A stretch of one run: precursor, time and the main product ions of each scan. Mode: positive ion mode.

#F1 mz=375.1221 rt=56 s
121.064   180; 149.059   1000; 150.070   105;
151.077   109; 159.040   100; 167.068   122;
177.053   322; 179.070   179; 195.065   284;
215.088   187

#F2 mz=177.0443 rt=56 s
77.038   835; 79.055   292; 91.054   1000;
93.068   504; 103.054   455; 105.069   318;
119.046   124; 121.064   306; 131.050   303;
149.066   126

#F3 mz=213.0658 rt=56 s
77.039   239; 81.033   129; 81.069   264;
91.052   283; 93.069   381; 95.050   97;
103.060   151; 121.064   1000; 149.060   307;
161.057   125

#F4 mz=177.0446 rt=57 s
77.038   1000; 79.055   223; 91.054   801;
92.056   146; 93.069   556; 103.055   384;
105.068   335; 121.064   553; 131.050   248;
133.068   152

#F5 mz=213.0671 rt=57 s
77.038   263; 79.054   140; 81.069   159;
91.055   362; 93.069   211; 103.058   226;
105.069   147; 111.043   124; 121.065   1000;
149.057   338

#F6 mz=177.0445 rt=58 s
77.039   1000; 79.054   298; 91.053   922;
93.070   696; 103.055   563; 105.070   555;
119.052   190; 121.064   505; 131.049   365;
149.060   290

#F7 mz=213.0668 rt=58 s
77.038   213; 79.054   153; 81.068   130;
91.055   243; 93.070   286; 103.053   119;
105.071   97; 121.066   1000; 122.067   104;
149.061   228

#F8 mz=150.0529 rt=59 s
65.038   89; 77.038   1000; 78.044   88;
79.053   76; 91.054   587; 92.056   60;
95.047   112; 103.055   125; 105.043   79;
121.066   158

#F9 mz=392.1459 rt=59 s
85.029   96; 121.063   113; 149.059   1000;
150.061   66; 159.043   102; 167.067   136;
177.057   352; 179.071   110; 195.064   562;
196.067   86

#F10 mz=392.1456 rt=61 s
121.065   170; 149.060   1000; 150.063   111;
159.042   55; 167.068   193; 177.055   517;
178.059   73; 179.068   113; 195.065   631;
196.068   78

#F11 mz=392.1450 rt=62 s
85.029   70; 121.065   217; 149.059   1000;
150.065   122; 159.043   91; 167.067   191;
177.053   604; 178.057   68; 179.070   181;
195.065   764

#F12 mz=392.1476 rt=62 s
121.066   123; 149.059   1000; 150.062   113;
159.044   94; 167.071   192; 177.055   657;
178.052   83; 179.070   135; 195.066   604;
196.069   144

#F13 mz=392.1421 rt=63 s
85.025   70; 121.063   207; 149.061   1000;
159.044   65; 167.068   296; 177.056   596;
178.055   74; 179.069   149; 195.067   670;
213.073   117

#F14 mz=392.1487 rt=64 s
85.026   58; 121.064   247; 145.047   62;
149.059   1000; 150.061   125; 167.070   177;
177.055   481; 178.070   69; 179.067   69;
195.066   616

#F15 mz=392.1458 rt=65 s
105.067   64; 121.063   191; 149.060   1000;
150.063   140; 167.069   205; 177.055   548;
179.066   178; 195.064   715; 196.065   64;
213.076   75

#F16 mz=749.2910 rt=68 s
149.060   84; 163.060   44; 167.072   55;
177.055   104; 195.066   1000; 196.069   137;
213.076   795; 214.080   56; 357.118   38;
375.129   52

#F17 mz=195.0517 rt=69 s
77.039   293; 79.053   140; 81.033   65;
81.070   109; 91.054   375; 93.071   200;
103.055   185; 105.068   83; 121.065   1000;
149.057   198

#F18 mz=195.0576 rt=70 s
77.038   413; 79.054   121; 81.032   79;
81.070   121; 91.055   330; 93.070   400;
103.056   222; 121.065   1000; 122.071   78;
149.060   196

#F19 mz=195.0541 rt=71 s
77.038   258; 79.054   91; 81.034   93;
81.068   112; 91.055   325; 93.069   469;
103.055   163; 121.065   1000; 122.067   100;
149.061   166

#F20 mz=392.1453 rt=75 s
85.030   67; 121.064   148; 149.060   1000;
150.060   124; 167.071   160; 177.054   628;
178.057   75; 195.065   682; 196.067   88;
213.073   79

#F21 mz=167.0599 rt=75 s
77.039   419; 78.040   91; 79.051   73;
81.033   151; 81.071   154; 91.054   320;
93.069   182; 103.052   277; 105.045   78;
121.064   1000

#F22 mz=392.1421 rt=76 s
121.066   156; 149.060   1000; 150.061   95;
167.071   147; 177.055   545; 178.061   43;
195.064   677; 196.066   97; 213.076   50

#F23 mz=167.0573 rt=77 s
77.040   432; 78.045   96; 79.056   85;
81.038   69; 81.073   172; 91.054   469;
93.070   161; 103.056   155; 121.064   1000;
123.053   66

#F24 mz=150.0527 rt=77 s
65.038   74; 77.038   1000; 78.043   96;
81.032   105; 91.054   708; 93.071   127;
95.048   69; 103.053   196; 105.046   108;
121.065   267

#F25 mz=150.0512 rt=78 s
77.038   1000; 78.043   168; 79.056   71;
81.072   69; 91.054   687; 92.057   94;
93.071   128; 103.053   181; 105.045   102;
121.062   271

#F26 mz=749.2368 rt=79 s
149.060   90; 167.071   64; 177.055   99;
195.065   1000; 196.067   116; 213.076   792;
214.080   88; 357.119   45

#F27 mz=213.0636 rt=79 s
77.038   251; 81.032   161; 81.071   118;
91.057   262; 93.070   233; 103.052   102;
103.077   94; 121.065   1000; 122.068   174;
149.058   296

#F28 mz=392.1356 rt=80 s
85.029   75; 121.065   203; 149.060   1000;
150.064   121; 167.069   238; 177.054   732;
179.070   105; 195.065   813; 196.065   98;
213.077   89

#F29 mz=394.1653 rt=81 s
121.062   166; 149.059   1000; 150.065   231;
167.072   146; 177.056   537; 178.061   257;
179.069   318; 195.065   792; 196.067   234;
215.089   132

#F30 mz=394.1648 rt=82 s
121.065   182; 149.060   1000; 150.061   270;
167.070   201; 177.054   642; 178.058   173;
179.069   491; 195.067   707; 196.072   292;
197.076   144

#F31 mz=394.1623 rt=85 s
135.079   186; 149.061   431; 151.073   255;
161.059   142; 177.053   365; 179.071   1000;
180.080   135; 195.065   172; 197.082   108;
215.094   277

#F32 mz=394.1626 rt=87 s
135.081   164; 149.060   171; 151.073   155;
161.060   197; 177.051   101; 179.070   1000;
180.075   196; 195.067   78; 197.080   149;
215.091   348

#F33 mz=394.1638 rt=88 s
133.065   62; 135.079   171; 149.057   199;
151.076   59; 161.060   102; 179.070   1000;
180.076   155; 195.062   77; 197.083   157;
215.090   246

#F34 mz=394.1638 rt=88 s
81.068   55; 133.066   47; 135.081   121;
149.061   60; 151.077   97; 161.058   125;
179.069   1000; 180.071   139; 197.080   109;
215.092   217

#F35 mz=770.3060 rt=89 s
179.069   273; 180.096   76; 197.079   605;
198.081   81; 215.092   564; 216.092   99;
359.130   105; 394.173   1000; 395.171   71;
538.940   73

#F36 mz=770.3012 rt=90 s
179.075   180; 197.083   472; 215.091   673;
216.099   69; 306.122   73; 359.137   76;
377.149   88; 394.172   1000; 395.174   135;
395.238   77

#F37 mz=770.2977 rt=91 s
179.069   244; 180.080   83; 197.082   496;
198.092   86; 215.088   723; 216.094   148;
377.146   106; 378.147   84; 394.170   1000;
395.170   110

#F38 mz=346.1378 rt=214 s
81.068   132; 85.029   866; 97.029   136;
121.064   645; 121.098   102; 127.039   344;
139.109   142; 145.048   587; 185.119   1000;
186.123   107

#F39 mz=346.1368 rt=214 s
73.024   115; 81.068   165; 85.028   930;
91.036   132; 97.027   332; 121.065   407;
127.035   209; 145.048   339; 163.066   111;
185.117   1000

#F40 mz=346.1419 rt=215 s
81.070   189; 85.027   1000; 97.030   120;
121.065   497; 121.099   123; 122.069   117;
127.041   203; 145.050   379; 185.116   944;
186.123   123

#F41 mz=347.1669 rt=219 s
81.068   124; 85.028   399; 121.064   168;
121.100   157; 125.063   112; 139.123   144;
145.050   200; 167.120   139; 185.117   1000;
186.124   212

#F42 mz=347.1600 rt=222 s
81.071   259; 85.027   67; 121.100   214;
125.061   56; 139.112   187; 167.103   170;
185.117   1000; 186.118   135; 186.158   85;
279.121   56

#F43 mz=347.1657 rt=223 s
81.070   154; 85.027   70; 95.085   50;
99.054   57; 123.114   71; 125.058   65;
139.108   184; 167.108   65; 185.117   1000;
186.121   176

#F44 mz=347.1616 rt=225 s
81.069   245; 93.068   117; 121.101   110;
123.115   66; 125.071   54; 139.110   157;
145.047   48; 167.107   92; 185.116   1000;
186.122   97

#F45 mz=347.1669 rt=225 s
81.068   297; 93.070   46; 95.086   33;
121.101   198; 123.116   53; 139.109   156;
145.044   55; 167.106   113; 185.117   1000;
186.118   152

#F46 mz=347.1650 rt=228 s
81.069   207; 97.029   31; 109.102   48;
121.102   79; 123.113   48; 139.111   118;
145.053   35; 167.105   103; 185.117   1000;
186.119   120

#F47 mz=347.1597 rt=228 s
81.069   223; 85.033   63; 93.070   65;
95.086   48; 121.100   120; 123.115   42;
139.112   95; 167.106   63; 185.117   1000;
186.122   75

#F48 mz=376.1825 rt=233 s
85.028   117; 109.031   49; 127.042   92;
137.059   1000; 138.065   81; 139.080   75;
145.062   51; 147.079   198; 161.056   61;
179.105   258

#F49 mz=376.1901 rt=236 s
85.028   118; 127.040   34; 137.060   1000;
137.137   39; 138.063   144; 145.050   106;
147.081   120; 179.106   199; 180.131   41;
251.081   40

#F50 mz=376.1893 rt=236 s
85.029   135; 91.036   106; 97.029   60;
119.093   64; 127.037   69; 137.060   1000;
138.064   143; 145.049   103; 147.079   206;
179.106   257

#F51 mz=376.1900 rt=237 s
85.029   170; 91.037   47; 97.027   47;
127.036   35; 137.059   1000; 138.062   131;
145.051   87; 147.079   154; 159.052   38;
179.107   111

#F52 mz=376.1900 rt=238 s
85.029   193; 97.025   47; 127.039   36;
137.059   1000; 138.063   101; 143.042   43;
145.050   93; 147.083   91; 179.107   231;
180.106   56

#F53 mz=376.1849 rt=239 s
85.027   210; 97.025   89; 127.039   54;
137.060   1000; 138.069   82; 145.048   85;
147.083   80; 179.106   222

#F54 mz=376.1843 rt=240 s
85.028   182; 97.026   48; 125.059   44;
127.044   76; 137.060   1000; 138.061   120;
145.050   72; 147.081   133; 179.106   298

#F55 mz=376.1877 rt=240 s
85.029   189; 91.037   43; 97.026   51;
127.036   73; 137.059   1000; 138.063   170;
145.047   59; 147.080   126; 179.106   218;
180.107   53

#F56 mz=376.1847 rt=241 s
85.028   225; 122.034   38; 127.037   43;
137.060   1000; 138.064   47; 145.050   38;
147.081   102; 179.104   256; 180.102   46;
243.082   39

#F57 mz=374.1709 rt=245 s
85.028   106; 127.041   53; 137.060   1000;
138.060   127; 145.053   77; 147.077   75;
179.107   34; 180.095   45

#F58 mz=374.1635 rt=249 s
85.028   120; 97.026   41; 127.035   118;
137.059   1000; 138.062   70; 145.049   61;
197.118   53

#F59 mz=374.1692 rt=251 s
69.033   62; 85.027   150; 97.024   83;
109.029   31; 127.039   70; 137.060   1000;
138.063   133; 145.050   58; 204.155   33

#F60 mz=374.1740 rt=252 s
85.026   100; 127.040   43; 137.060   1000;
138.064   122

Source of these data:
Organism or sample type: Eremophila crenulata
Mass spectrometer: micrOTOF-Q II
This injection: material: leaf extract; setting: eremean; phylogenetic clade: h11
Study: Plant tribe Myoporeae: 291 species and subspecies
